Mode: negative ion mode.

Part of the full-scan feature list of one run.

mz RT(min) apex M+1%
112.004 5.22 5.1e4 -
219.052 5.22 4.6e4 -
159.030 5.22 4.5e4 -
84.046 5.22 3.8e4 -
318.065 5.24 8.2e4 -
191.012 5.27 6.9e4 -
191.029 5.29 5.3e4 -
883.166 5.29 5.2e4 -
215.068 5.29 4.8e4 -
87.020 5.29 3.8e4 -
104.036 5.32 4.5e4 -
192.067 5.32 4.0e4 -
172.958 5.34 6.6e4 -
104.007 5.34 4.1e4 -
343.053 5.37 1.2e5 -
129.015 5.37 8.4e4 -
191.011 5.37 7.8e4 -
346.032 5.37 6.7e4 -
191.029 5.39 6.0e4 -
145.010 5.42 7.2e4 -
244.047 5.44 1.0e5 -
129.015 5.44 9.0e4 -
378.049 5.44 5.8e4 -
94.030 5.44 4.4e4 -
152.981 5.47 4.5e4 -
128.980 5.52 6.6e4 -
391.054 5.52 5.8e4 -
188.029 5.52 4.9e4 -
190.949 5.52 4.6e4 -
172.958 5.52 4.4e4 -
231.052 5.52 4.4e4 -
394.069 5.54 4.4e4 -
111.020 5.57 1.5e5 -
171.042 5.57 8.8e4 -
93.035 5.57 4.5e4 -
433.081 5.59 7.9e4 -
205.160 5.59 5.3e4 -
96.009 5.59 5.2e4 -
637.107 5.59 4.3e4 -
194.989 5.62 4.1e4 -
361.023 5.64 8.4e4 -
146.025 5.64 6.5e4 -
331.029 5.64 4.7e4 -
131.085 5.64 4.5e4 -
163.018 5.64 4.2e4 -
129.015 5.67 1.2e5 -
201.041 5.67 8.1e4 -
130.051 5.67 6.5e4 -
97.030 5.67 5.1e4 -
199.013 5.69 6.9e4 -
261.062 5.72 2.2e5 -
159.030 5.72 2.1e5 -
191.028 5.72 1.4e5 -
128.981 5.72 1.1e5 -
243.052 5.72 8.1e4 -
292.032 5.72 7.8e4 -
88.012 5.72 4.7e4 -
416.066 5.72 4.7e4 -
112.040 5.72 3.8e4 -
191.011 5.74 1.8e5 -
129.015 5.74 1.6e5 -
256.047 5.74 1.2e5 -
461.075 5.74 1.2e5 -
160.026 5.74 6.1e4 -
156.031 5.77 1.1e5 -
129.058 5.77 1.1e5 -
191.089 5.77 8.0e4 -
232.047 5.77 5.6e4 -
141.020 5.79 2.5e5 -
320.069 5.79 9.3e4 -
335.027 5.79 7.8e4 -
163.018 5.79 7.2e4 -
374.067 5.79 4.3e4 -
372.039 5.79 4.2e4 -
313.018 5.79 4.2e4 -
419.048 5.79 3.9e4 -
128.981 5.82 1.4e5 -
576.078 5.82 4.5e4 -
417.030 5.84 1.6e5 -
94.030 5.84 8.9e4 -
443.027 5.84 5.0e4 -
82.030 5.84 4.6e4 -
386.035 5.84 4.2e4 -
222.034 5.87 4.7e5 21
216.015 5.87 3.9e5 -
200.021 5.87 3.7e5 -
191.029 5.87 1.8e5 -
293.052 5.87 1.6e5 -
389.053 5.87 1.6e5 -
435.040 5.87 1.3e5 -
138.020 5.87 1.1e5 -
191.092 5.87 1.1e5 -
308.987 5.87 1.0e5 -
194.992 5.87 1.0e5 -
245.031 5.87 9.3e4 -
583.061 5.87 9.3e4 -
378.038 5.87 9.2e4 -
179.020 5.87 8.4e4 -
338.046 5.87 8.3e4 -
190.008 5.87 8.2e4 -
379.017 5.87 6.2e4 -
565.051 5.87 6.2e4 -
237.026 5.87 5.6e4 -
141.020 5.89 3.1e5 -
217.016 5.89 1.5e5 -
273.026 5.89 1.1e5 -
171.030 5.89 9.7e4 -
400.034 5.89 9.6e4 -
192.040 5.89 7.9e4 -
305.052 5.89 7.0e4 -
313.005 5.89 6.8e4 -
275.089 5.89 4.0e4 -
144.968 5.89 3.8e4 -
395.048 5.91 5.1e5 18
390.050 5.91 5.0e5 -
392.049 5.91 3.5e5 -
321.064 5.91 3.4e5 13
431.069 5.91 2.5e5 19
348.063 5.91 1.9e5 -
418.045 5.91 1.4e5 28
422.060 5.91 1.1e5 -
469.011 5.91 1.0e5 -
367.070 5.91 6.9e4 -
410.059 5.91 6.6e4 -
403.034 5.91 4.9e4 -
238.073 5.91 4.4e4 -
294.047 5.91 4.0e4 -
193.024 5.92 4.4e5 -
321.047 5.92 4.3e5 16
317.016 5.92 2.8e5 -
366.041 5.92 2.6e5 21
129.015 5.92 2.4e5 -
351.022 5.92 2.4e5 -
191.011 5.92 2.3e5 -
385.052 5.92 2.0e5 26
148.044 5.92 1.9e5 -
100.004 5.92 1.9e5 -
208.986 5.92 1.9e5 -
295.031 5.92 1.8e5 -
277.021 5.92 1.6e5 -
191.090 5.92 1.2e5 -
287.005 5.92 1.2e5 -
162.041 5.92 1.2e5 -
392.074 5.92 9.5e4 -
384.098 5.92 8.6e4 -
291.036 5.92 8.5e4 -
397.063 5.92 8.1e4 -
429.053 5.92 8.0e4 -
209.067 5.92 7.9e4 -
112.004 5.92 7.3e4 -
206.068 5.92 6.8e4 -
251.018 5.92 6.7e4 -
336.034 5.92 6.5e4 -
226.013 5.92 6.5e4 -
441.070 5.92 5.9e4 -
404.065 5.92 5.9e4 -
277.145 5.92 4.9e4 -
406.032 5.92 4.5e4 -
238.979 5.92 4.4e4 -
96.009 5.92 4.4e4 -
341.014 5.92 4.4e4 -
231.051 5.92 4.3e4 -
348.075 5.92 4.3e4 -
233.125 5.92 4.1e4 -
369.008 5.94 2.1e5 -
129.024 5.94 1.6e5 -
129.058 5.94 1.5e5 -
173.002 5.94 1.0e5 -
152.036 5.94 9.8e4 -
126.020 5.94 7.7e4 -
118.999 5.94 6.4e4 -
435.959 5.94 4.6e4 -
124.988 5.97 3.0e5 -
100.012 5.97 2.8e5 -
129.025 5.97 2.4e5 -
372.027 5.97 1.2e5 -
381.079 5.97 1.1e5 -
228.000 5.97 1.0e5 -
411.043 5.97 1.0e5 -
330.981 5.97 7.0e4 -
461.025 5.97 6.1e4 -
346.043 5.97 4.6e4 -
441.016 5.97 4.3e4 -
354.961 5.97 4.2e4 -
430.085 5.97 4.2e4 -
338.973 5.97 4.1e4 -
305.033 5.97 3.8e4 -
410.047 5.99 3.1e5 -
599.021 5.99 1.7e5 -
228.994 5.99 3.8e5 -
203.083 5.99 3.7e5 -
191.029 5.99 1.8e5 -
275.041 5.99 1.2e5 -
214.120 5.99 1.2e5 -
130.999 5.99 1.0e5 -
163.018 5.99 8.3e4 -
459.026 5.99 7.3e4 -
417.060 5.99 4.5e4 -
125.025 5.99 3.8e4 -
396.069 5.99 3.8e4 -
419.069 6.01 3.5e5 15
319.032 6.01 1.8e5 18
353.037 6.01 1.2e5 -
557.066 6.01 7.9e4 33
373.023 6.02 4.2e5 -
88.988 6.02 3.1e5 -
148.044 6.02 2.9e5 -
281.016 6.02 2.7e5 -
158.994 6.02 2.3e5 -
118.015 6.02 2.3e5 -
116.983 6.02 2.0e5 -
235.035 6.02 1.6e5 -
178.044 6.02 1.4e5 -
412.075 6.02 1.3e5 -
250.057 6.02 1.2e5 -
289.021 6.02 8.3e4 -
397.009 6.02 7.1e4 -
199.013 6.02 6.4e4 -
555.067 6.02 6.0e4 -
318.020 6.02 5.8e4 -
281.028 6.02 5.7e4 -
235.027 6.02 5.6e4 -
123.057 6.02 5.2e4 -
539.053 6.02 5.2e4 -
491.085 6.02 4.9e4 -
351.075 6.02 4.5e4 -
147.947 6.02 4.4e4 -
425.004 6.04 9.0e4 -
428.058 6.04 4.6e4 -
201.089 6.04 3.4e5 -
220.047 6.04 3.0e5 -
218.031 6.04 2.9e5 -
382.064 6.04 2.4e5 -
141.019 6.04 2.3e5 -
373.064 6.04 2.2e5 19
175.014 6.04 2.1e5 -
217.036 6.04 1.9e5 -
207.015 6.04 1.3e5 -
399.043 6.04 9.5e4 -
179.057 6.04 8.3e4 -
487.021 6.04 7.4e4 -
391.054 6.04 7.4e4 -
114.936 6.04 6.3e4 -
172.949 6.04 6.3e4 -
512.090 6.04 6.0e4 -
162.970 6.04 5.8e4 -
270.947 6.04 5.7e4 -
366.058 6.04 5.6e4 -
398.058 6.04 5.2e4 -
400.074 6.04 5.0e4 -
537.055 6.04 4.9e4 -
101.013 6.04 4.6e4 -
125.901 6.04 4.6e4 -
351.058 6.04 4.4e4 -
352.025 6.04 4.2e4 -
146.983 6.04 4.2e4 -
134.047 6.04 4.1e4 -
361.040 6.04 4.0e4 -
131.026 6.04 3.8e4 -
274.057 6.04 3.8e4 -
129.059 6.07 1.2e5 -
160.062 6.07 1.0e5 -
163.018 6.07 9.4e4 -
233.155 6.07 7.8e4 -
204.086 6.07 7.6e4 -
374.027 6.07 5.8e4 -
484.095 6.07 5.2e4 -
436.056 6.07 5.1e4 -
417.048 6.07 5.0e4 -
337.059 6.07 4.8e4 -
325.019 6.07 4.7e4 -
272.944 6.07 4.6e4 -
268.047 6.07 4.4e4 -
293.070 6.07 3.8e4 -
402.109 6.09 4.0e4 -
113.025 6.09 8.6e4 -
233.019 6.09 6.4e4 -
255.013 6.09 6.0e4 -
189.041 6.09 5.0e4 -
122.025 6.09 4.5e4 -
395.065 6.12 4.8e5 7
427.055 6.12 4.3e5 -
423.060 6.12 2.7e5 -
599.021 6.12 2.4e5 -
376.070 6.12 1.9e5 -
407.029 6.12 1.6e5 -
397.044 6.12 1.5e5 -
191.029 6.12 1.3e5 -
128.982 6.12 1.2e5 -
394.068 6.12 1.2e5 -
439.055 6.12 1.2e5 -
174.041 6.12 9.5e4 -
441.071 6.12 8.8e4 -
422.075 6.12 7.4e4 -
273.073 6.12 6.8e4 -
437.039 6.12 6.6e4 -
274.057 6.12 6.2e4 -
335.080 6.12 5.2e4 -
318.052 6.12 4.8e4 -
380.038 6.12 4.7e4 -
109.041 6.12 4.5e4 -
247.046 6.12 4.5e4 -
405.030 6.13 8.4e4 -
406.044 6.14 1.3e5 -
387.019 6.14 1.1e5 -
391.054 6.14 4.5e4 -
377.035 6.17 6.3e4 -
173.070 6.17 5.2e4 -
233.043 6.19 4.4e4 -
289.038 6.21 1.4e5 -
228.052 6.21 5.5e4 -
188.021 6.21 5.5e4 -
239.141 6.21 4.6e4 -
112.999 6.21 4.3e4 -
599.021 6.23 1.4e5 -
101.061 6.24 8.1e4 -
206.067 6.24 5.8e4 -
577.086 6.24 5.3e4 -
269.249 6.24 3.9e4 -
141.067 6.24 3.9e4 -
359.024 6.26 5.6e4 -
154.088 6.26 4.4e4 -
408.061 6.28 4.9e5 10
427.055 6.28 4.5e5 13
379.034 6.28 3.0e5 -
410.048 6.28 2.8e5 -
395.065 6.28 2.7e5 -
599.021 6.28 2.7e5 -
380.053 6.28 2.1e5 -
426.071 6.28 2.0e5 -
425.004 6.28 1.4e5 -
397.044 6.28 1.3e5 -
426.058 6.28 9.0e4 -
375.039 6.28 8.2e4 -
441.071 6.28 7.0e4 -
302.052 6.28 6.4e4 -
347.044 6.28 6.3e4 -
411.045 6.28 5.7e4 -
492.081 6.28 5.6e4 -
304.068 6.28 5.3e4 -
320.063 6.28 5.2e4 -
274.057 6.28 4.7e4 -
172.958 6.29 7.4e4 -
425.075 6.29 5.9e4 -
292.068 6.29 5.9e4 -
174.041 6.29 5.6e4 -
94.030 6.29 4.7e4 -
443.014 6.29 4.4e4 -
208.047 6.29 4.2e4 -
424.055 6.29 4.1e4 -
129.030 6.31 1.5e5 -
129.015 6.31 1.3e5 -
162.970 6.31 6.5e4 -
163.015 6.31 5.7e4 -
190.950 6.31 5.7e4 -
118.999 6.31 5.2e4 -
423.040 6.31 4.7e4 -
169.015 6.31 4.7e4 -
146.025 6.31 4.6e4 -
364.042 6.34 4.7e5 -
261.043 6.34 1.7e5 -
191.011 6.34 1.3e5 -
382.053 6.34 1.2e5 -
191.013 6.34 1.1e5 -
180.990 6.34 7.8e4 -
378.049 6.34 5.0e4 -
123.057 6.34 4.8e4 -
145.008 6.34 4.5e4 -
228.052 6.34 4.4e4 -
100.986 6.34 4.3e4 -
260.047 6.34 4.1e4 -
320.068 6.34 4.0e4 -
190.008 6.34 3.9e4 -
129.015 6.36 9.0e4 -
169.099 6.36 7.3e4 -
683.115 6.36 6.5e4 24
343.030 6.36 5.4e4 -
869.150 6.36 4.8e4 -
129.092 6.39 6.9e4 -
163.018 6.41 1.2e5 -
191.029 6.41 7.5e4 -
266.999 6.41 6.1e4 -
242.177 6.41 4.8e4 -
160.062 6.41 4.0e4 -
122.025 6.41 3.9e4 -
208.047 6.44 4.4e4 -
178.051 6.46 1.4e5 -
129.015 6.46 7.5e4 -
128.981 6.46 6.1e4 -
363.057 6.46 4.9e4 -
315.034 6.46 4.7e4 -
189.022 6.46 4.6e4 -
191.091 6.46 4.5e4 -
749.144 6.46 4.2e4 -
129.015 6.49 7.3e4 -
172.958 6.49 6.7e4 -
238.979 6.49 4.6e4 -
83.025 6.49 4.0e4 -
125.900 6.49 3.7e4 -
795.148 6.52 4.2e4 -
